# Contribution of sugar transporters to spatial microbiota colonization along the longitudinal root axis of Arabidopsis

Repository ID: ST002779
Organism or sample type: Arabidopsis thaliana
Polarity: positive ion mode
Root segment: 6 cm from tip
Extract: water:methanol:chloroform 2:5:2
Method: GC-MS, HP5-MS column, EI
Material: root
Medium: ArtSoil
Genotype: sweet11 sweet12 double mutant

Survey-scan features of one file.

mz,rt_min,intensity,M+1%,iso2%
94.0,17.06,2.0e3,-,-
224.1,17.06,1.9e3,-,-
196.1,17.06,1.9e3,-,-
265.1,17.06,1.6e3,-,-
122.1,17.06,1.6e3,-,-
140.1,17.06,3.2e3,-,-
141.0,17.06,2.6e3,-,-
237.1,17.06,2.4e3,-,-
177.0,17.06,1.7e3,-,-
175.0,17.06,1.6e3,-,-
291.1,17.08,2.9e3,-,-
270.1,17.09,7.9e3,-,-
181.0,17.09,5.0e3,-,-
225.0,17.09,4.8e3,-,-
373.1,17.09,4.5e3,35,-
169.0,17.09,3.5e3,-,-
205.1,17.09,2.7e3,-,-
371.1,17.09,2.4e3,30,-
190.0,17.09,2.2e3,-,-
254.0,17.09,2.1e3,-,-
226.0,17.09,2.1e3,-,-
197.0,17.09,1.7e3,-,-
422.1,17.10,1.3e4,36,22
217.1,17.10,1.2e4,-,-
255.1,17.10,1.1e4,26,-
398.1,17.10,1.1e4,34,17
587.3,17.10,1.0e4,45,28
369.1,17.10,1.0e4,-,-
204.1,17.10,7.9e3,-,-
230.1,17.10,7.7e3,-,-
318.1,17.10,7.3e3,-,-
345.1,17.10,6.9e3,36,-
239.0,17.10,6.9e3,25,-
305.1,17.10,6.6e3,-,-
370.1,17.10,5.3e3,-,-
407.1,17.10,4.9e3,35,-
433.2,17.10,4.4e3,-,-
432.2,17.10,4.2e3,-,-
497.2,17.10,4.1e3,48,-
389.1,17.10,3.4e3,35,-
